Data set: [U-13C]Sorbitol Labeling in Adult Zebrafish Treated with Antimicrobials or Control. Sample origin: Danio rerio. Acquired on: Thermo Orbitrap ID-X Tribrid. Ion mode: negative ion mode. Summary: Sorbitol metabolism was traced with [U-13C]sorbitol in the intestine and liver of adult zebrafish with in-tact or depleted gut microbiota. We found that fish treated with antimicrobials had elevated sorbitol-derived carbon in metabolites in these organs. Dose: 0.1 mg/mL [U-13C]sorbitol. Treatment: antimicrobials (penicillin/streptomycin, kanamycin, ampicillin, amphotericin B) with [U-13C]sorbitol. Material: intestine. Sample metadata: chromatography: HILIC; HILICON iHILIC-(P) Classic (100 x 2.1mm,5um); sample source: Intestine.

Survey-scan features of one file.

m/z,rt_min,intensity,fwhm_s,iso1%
243.011,10.71,4.7e3,10,-
205.035,10.73,5.1e3,8,-
193.035,10.74,5.1e4,13,4
89.025,10.76,1.3e5,2,-
78.959,10.76,9.9e4,3,-
125.900,10.76,3.6e4,19,-
216.137,10.76,4.2e3,7,-
173.010,10.77,8.7e3,2,-
216.135,10.77,6.4e3,12,-
171.042,10.77,4.4e3,2,-
120.039,10.79,9.5e3,6,-
293.177,10.79,5.8e3,3,-
189.053,10.79,5.0e3,5,-
73.030,10.80,1.3e5,4,-
119.037,10.80,9.9e3,17,-
274.141,10.80,4.1e3,9,-
120.038,10.81,1.5e4,17,-
253.050,10.81,4.1e3,8,-
300.049,10.82,3.9e4,8,8
189.052,10.82,2.1e4,7,-
211.033,10.82,4.5e3,7,-
89.025,10.83,1.3e5,5,2
547.122,10.83,9.7e3,8,22
171.041,10.84,1.3e5,6,2
73.030,10.85,1.7e5,2,-
155.002,10.86,9.2e4,3,-
99.009,10.86,2.5e4,7,-
73.030,10.87,1.8e5,3,-
99.009,10.87,2.6e4,6,-
146.966,10.88,4.3e4,16,-
141.014,10.88,5.8e3,9,-
73.030,10.89,1.7e5,8,1
125.900,10.89,2.9e4,2,-
117.021,10.91,3.2e4,12,-
89.025,10.92,1.2e5,5,-
201.997,10.93,4.8e3,10,-
125.900,10.94,3.5e4,5,-
281.032,10.95,4.6e3,3,-
73.030,10.96,1.3e5,5,-
222.015,10.96,1.3e4,8,-
239.034,10.97,1.3e4,8,-
96.970,10.98,1.2e5,2,-
281.031,10.98,5.3e3,7,-
174.957,10.99,1.4e5,10,-
229.012,10.99,4.5e4,5,3
245.126,10.99,3.0e4,8,6
112.052,10.99,4.9e3,7,-
89.025,11.00,1.3e5,5,-
125.900,11.01,2.9e4,7,-
131.035,11.02,5.4e4,7,3
174.041,11.03,1.0e5,4,3
168.991,11.03,2.9e4,6,4
176.936,11.04,8.6e3,2,-
141.020,11.05,2.5e4,18,-
237.988,11.05,6.4e3,8,-
141.021,11.06,1.3e4,5,-
217.119,11.07,1.8e4,11,7
140.918,11.07,8.4e3,9,-
168.992,11.07,6.6e3,4,-
245.127,11.08,9.7e3,4,-
142.022,11.09,5.6e3,4,-
140.919,11.09,5.2e3,8,-
130.088,11.09,4.4e3,8,-
217.121,11.10,1.2e4,4,-
176.937,11.13,1.4e5,6,-
178.973,11.13,8.4e4,10,-
292.924,11.13,6.3e4,5,-
445.017,11.13,1.8e4,8,12
174.947,11.13,1.2e4,13,-
390.901,11.13,6.8e3,6,-
272.933,11.13,5.0e3,10,-
198.918,11.13,4.2e3,11,-
216.928,11.14,1.2e4,11,-
314.906,11.14,6.6e3,13,-
216.930,11.17,8.3e3,9,-
174.948,11.17,7.8e3,9,-
260.125,11.17,4.8e3,11,13
412.883,11.18,5.2e3,11,-
88.041,11.20,4.5e3,9,-
281.045,11.21,7.6e3,8,-
99.007,11.21,5.6e3,3,-
83.026,11.22,4.8e3,7,-
159.965,11.25,6.1e3,10,-
112.052,11.25,5.9e3,3,-
156.991,11.26,2.4e4,14,-
356.104,11.26,4.9e3,13,-
239.016,11.26,4.5e3,7,-
89.025,11.27,1.3e5,3,-
182.013,11.27,1.1e4,7,-
174.957,11.30,1.6e5,3,-
89.025,11.30,1.3e5,3,-
333.059,11.30,5.8e3,8,12
116.934,11.32,7.5e3,17,-
118.993,11.32,5.5e3,5,-
134.047,11.32,4.4e3,14,-
161.045,11.34,5.0e3,17,-
118.993,11.35,8.7e3,17,-
120.038,11.35,1.7e4,8,-
73.030,11.36,3.0e4,18,-
88.041,11.38,4.1e3,6,-
156.001,11.38,4.1e3,29,-
125.900,11.40,3.5e4,15,-
89.025,11.41,1.4e5,9,1
154.062,11.43,4.5e3,19,-
146.966,11.44,6.1e4,11,-
125.900,11.45,3.7e4,7,-
114.936,11.45,2.6e4,9,-
130.087,11.46,2.5e4,26,-
229.012,11.47,7.3e4,11,-
121.031,11.47,4.1e3,13,-
89.025,11.48,1.4e5,6,-
99.006,11.51,2.6e4,22,-
156.991,11.51,2.4e4,11,-
147.030,11.52,7.0e4,3,-
580.046,11.52,4.3e3,7,-
558.065,11.53,7.3e4,8,15
120.038,11.53,1.9e4,12,-
89.025,11.55,1.3e5,2,-
118.993,11.55,9.1e3,10,-
243.011,11.56,5.2e3,6,-
129.019,11.58,8.2e3,8,-
177.040,11.58,6.3e3,10,-
322.045,11.59,1.4e4,10,11
210.022,11.59,5.3e3,9,-
314.014,11.59,4.2e3,10,-
147.030,11.60,1.6e5,9,2
211.025,11.60,4.6e3,10,-
210.034,11.61,8.8e3,8,-
443.047,11.61,5.3e3,7,-
101.025,11.62,4.4e3,7,-
192.018,11.63,1.4e5,7,1
221.060,11.63,1.5e4,11,8
232.011,11.64,7.3e4,7,2
421.065,11.64,1.9e4,7,7
120.981,11.64,1.8e4,6,-
88.041,11.64,4.5e3,4,-
116.935,11.67,4.4e3,11,-
67.342,11.70,1.5e4,4,-
67.342,11.71,1.7e4,8,-
609.084,11.72,6.7e4,8,17
304.038,11.72,2.7e4,7,8
445.053,11.72,2.3e4,8,10
120.038,11.72,1.8e4,4,7
612.094,11.72,6.0e3,8,-
89.025,11.73,1.2e5,4,-
67.343,11.73,2.1e4,5,-
143.035,11.73,7.2e3,28,-
628.056,11.75,2.6e4,9,20
111.020,11.75,7.6e3,16,-
112.052,11.75,7.4e3,7,-
141.013,11.75,5.5e3,3,-
112.999,11.76,4.4e3,6,-
89.025,11.77,1.3e5,2,-
241.011,11.77,1.2e4,7,-
304.539,11.77,4.8e3,8,-
203.104,11.78,4.0e4,7,3
255.233,11.78,2.7e4,48,-
293.176,11.78,1.4e4,28,11
202.079,11.78,7.8e3,49,-
270.101,11.79,5.8e3,48,18
146.024,11.80,4.8e3,32,-
96.970,11.81,1.7e5,3,-
101.024,11.81,1.1e5,7,2
89.025,11.83,1.3e5,4,-
121.031,11.83,4.1e3,13,-
85.029,11.85,4.1e3,12,-
145.018,11.86,4.8e3,8,-
202.119,11.87,6.8e3,9,-
260.025,11.87,6.8e3,8,22
261.007,11.87,5.7e3,9,-
78.959,11.88,6.8e4,2,-
217.003,11.88,3.2e4,51,8
125.900,11.89,3.8e4,10,-
265.042,11.89,2.7e4,7,-
82.041,11.89,4.4e3,14,-
96.970,11.90,1.4e5,3,-
88.040,11.91,1.2e4,13,-
123.902,11.92,1.0e5,16,-
448.004,11.92,5.5e3,9,15
155.002,11.93,1.2e5,125,-
94.981,11.93,5.2e4,14,-
125.900,11.94,3.9e4,5,-
120.038,11.94,2.3e4,4,-
75.009,11.94,8.5e3,22,-
89.025,11.95,1.4e5,11,-
162.982,11.95,3.7e4,54,-
73.030,11.95,3.0e4,11,-
145.050,11.95,4.3e3,57,-
103.040,11.96,2.9e4,26,-
78.959,11.97,4.6e4,4,-
68.996,11.97,3.3e4,4,-
96.970,11.98,1.2e5,5,-
288.131,11.98,8.1e3,8,13
156.946,11.99,1.3e4,49,-
112.987,11.99,1.0e4,14,-
163.025,12.00,5.6e4,7,-
115.003,12.00,4.6e3,2,-
146.966,12.01,8.7e4,10,-
125.900,12.01,4.2e4,3,-
114.936,12.01,3.1e4,20,-
94.981,12.02,4.5e4,5,-
260.125,12.02,2.5e4,7,6
242.114,12.02,7.1e3,7,17
121.031,12.02,6.7e3,8,-
399.047,12.02,6.3e3,7,15
123.902,12.03,9.6e4,7,-
89.025,12.04,1.4e5,5,-
94.981,12.04,5.3e4,3,-
101.061,12.04,5.4e3,11,-
157.124,12.06,4.4e3,6,-
94.981,12.07,3.6e4,5,-
118.993,12.07,6.3e3,4,-
89.025,12.12,1.3e5,2,-
125.900,12.12,2.9e4,4,-
78.959,12.12,2.1e4,8,-
112.052,12.12,4.5e3,5,-
135.021,12.12,4.1e3,11,-
136.024,12.13,9.6e3,5,-
217.992,12.14,5.2e3,9,-
101.025,12.14,5.1e3,4,-
72.993,12.14,4.4e3,4,-
289.034,12.16,6.5e4,8,6
71.014,12.16,1.9e4,9,-
78.960,12.16,7.2e3,4,-
120.039,12.16,4.8e3,2,-
156.947,12.16,4.2e3,7,-
114.937,12.17,7.0e3,4,-
117.020,12.17,4.1e3,4,-
133.020,12.20,5.6e3,8,-
362.051,12.27,9.2e4,8,7
123.902,12.27,9.1e4,15,-
120.038,12.28,1.4e4,7,-
78.959,12.29,2.1e4,6,-
103.040,12.30,2.1e4,4,-
113.000,12.30,4.6e3,8,-
125.900,12.31,3.4e4,6,-
114.936,12.31,2.5e4,4,-
89.025,12.33,1.4e5,14,-
141.020,12.33,2.2e4,21,-
89.025,12.35,1.4e5,2,-
71.014,12.38,2.7e4,7,-
123.902,12.39,9.4e4,9,-
165.019,12.39,7.4e3,16,-
101.025,12.39,4.8e3,4,-
125.900,12.40,3.8e4,11,-
96.970,12.41,7.9e4,4,-
355.088,12.41,5.0e3,7,-
121.032,12.42,4.6e3,5,-
120.038,12.43,1.9e4,4,-
78.959,12.46,2.7e4,7,-
99.007,12.47,4.0e4,2,-
146.966,12.48,1.2e5,23,-
141.013,12.48,7.4e3,5,-
121.031,12.48,5.4e3,18,-
143.991,12.49,8.1e3,22,-
204.970,12.49,6.3e3,20,-
73.030,12.51,2.6e4,2,3
223.021,12.52,4.6e3,4,-
89.025,12.54,1.4e5,6,-
207.014,12.54,7.3e3,9,8
99.006,12.55,5.4e4,11,-
135.030,12.55,2.1e4,10,-
128.035,12.55,8.7e3,65,-
112.988,12.56,7.7e3,13,-
89.025,12.57,1.3e5,4,-
78.959,12.60,2.4e4,7,-
115.040,12.60,6.1e3,60,-
182.989,12.61,1.1e5,65,-
88.004,12.61,5.6e3,42,-
156.946,12.62,1.5e4,25,-
114.936,12.63,2.5e4,3,-
119.032,12.63,4.2e3,3,-
89.024,12.64,1.4e5,2,-
120.038,12.64,2.1e4,8,-
152.986,12.64,6.2e3,8,-
288.083,12.64,4.8e3,16,-
243.009,12.65,7.8e3,66,-
89.025,12.66,1.4e5,4,-
96.970,12.66,7.9e4,6,-
248.973,12.66,7.2e3,61,-
88.004,12.66,4.3e3,3,-
125.900,12.67,3.8e4,4,-
78.959,12.67,2.3e4,29,-
341.025,12.67,7.3e3,10,-
121.031,12.67,6.5e3,14,-
131.035,12.67,6.1e3,64,-
425.081,12.68,1.1e5,8,9
565.048,12.69,8.3e4,8,15
114.936,12.69,3.2e4,9,-
103.040,12.70,2.9e4,26,3
117.019,12.70,1.4e4,47,-
447.062,12.70,6.6e3,8,21
125.900,12.71,3.9e4,5,2
156.991,12.71,2.3e4,32,-
156.946,12.72,1.7e4,7,-
587.030,12.72,6.2e3,8,20
147.030,12.72,5.8e3,14,-
106.041,12.72,4.3e3,9,-
87.009,12.73,1.1e4,45,-
116.934,12.75,9.9e3,63,-
123.902,12.76,9.6e4,43,-
141.014,12.76,8.3e3,5,-
89.024,12.77,1.5e5,6,-
162.982,12.77,3.9e4,54,3
127.015,12.78,5.9e3,63,-
89.025,12.80,1.4e5,2,-
247.166,12.80,7.6e3,13,-
116.928,12.80,4.7e3,49,-
68.996,12.81,4.9e4,39,-
119.037,12.81,1.3e4,11,-
112.999,12.81,8.5e3,61,-
125.900,12.82,3.8e4,5,-
120.038,12.85,2.3e4,19,-
75.009,12.85,4.8e3,2,-
121.031,12.86,5.3e3,6,-
124.040,12.87,5.4e3,54,-
146.966,12.88,1.2e5,24,-
141.021,12.88,1.4e4,9,-
101.061,12.88,5.0e3,53,-
174.992,12.89,5.2e3,60,-
114.936,12.90,3.2e4,19,-
89.024,12.91,1.4e5,7,-
73.030,12.91,3.6e4,36,-
125.900,12.91,3.4e4,4,-
111.020,12.91,4.7e3,49,-
82.041,12.91,4.6e3,61,-
87.009,12.91,4.1e3,2,-
68.996,12.92,4.4e4,13,-
103.040,12.92,3.2e4,30,-
88.041,12.93,5.2e3,4,-
89.025,12.95,1.4e5,3,-
156.946,12.95,2.0e4,13,-
125.900,12.96,4.0e4,4,-
94.981,12.97,6.5e4,63,-
246.981,12.97,4.8e3,26,-
89.025,12.98,1.4e5,3,-
116.072,12.98,1.6e4,60,4
121.029,12.99,5.9e3,63,-
112.052,13.00,1.4e4,61,-
181.009,13.00,6.6e3,28,-
121.031,13.00,4.6e3,7,-
141.020,13.01,2.2e4,52,-
156.946,13.01,1.9e4,6,-
120.039,13.01,1.2e4,4,-
143.021,13.01,8.2e3,67,-
278.941,13.01,5.7e3,22,-
223.020,13.02,8.3e3,57,9
125.900,13.03,3.6e4,7,-
130.087,13.03,3.3e4,65,-
75.009,13.03,1.0e4,60,-
204.970,13.03,6.5e3,23,-
143.991,13.04,8.6e3,25,-
202.079,13.04,7.4e3,60,-
196.938,13.05,1.1e4,28,-
402.995,13.05,7.5e3,8,11
129.056,13.05,6.6e3,60,-
73.030,13.10,2.9e4,5,-
83.025,13.10,2.1e4,57,-
156.946,13.10,1.7e4,10,-
121.031,13.12,6.6e3,14,-
259.023,13.14,1.0e5,7,-
99.007,13.16,3.9e4,3,-
76.970,13.16,4.7e3,39,-
168.981,13.17,7.4e4,7,2
142.996,13.17,4.3e3,52,-
216.981,13.19,6.7e3,7,-
125.900,13.20,2.4e4,2,4
261.072,13.20,6.1e3,7,-
156.994,13.21,2.3e4,3,-
112.988,13.21,9.3e3,6,-
132.868,13.21,5.8e3,60,-
116.935,13.22,4.5e3,6,-
89.025,13.23,1.2e5,2,-
125.900,13.24,2.8e4,7,4
121.031,13.24,4.6e3,5,-
158.994,13.25,1.7e4,3,-
117.020,13.26,5.4e3,6,-
99.007,13.26,4.1e3,6,-
156.994,13.27,6.1e4,4,-
156.997,13.30,3.3e4,3,-
180.030,13.30,1.6e4,8,-
78.959,13.31,1.0e4,2,-
217.005,13.31,7.3e3,4,-
96.970,13.31,4.7e3,4,-
147.947,13.32,1.4e4,5,-
149.945,13.32,5.7e3,5,-
179.046,13.32,5.4e3,8,-
157.025,13.32,5.2e3,7,-
158.994,13.33,5.2e4,5,-
158.970,13.33,2.2e4,16,-
114.980,13.33,1.8e4,13,-
156.983,13.33,8.5e3,3,-
294.903,13.34,2.0e4,11,8
159.992,13.35,2.3e4,14,20
256.966,13.35,2.1e4,11,-
392.881,13.35,1.3e4,7,-
310.935,13.36,6.5e4,8,-
142.975,13.36,3.0e4,10,-
505.989,13.37,2.9e4,7,-
408.912,13.37,2.1e4,10,10
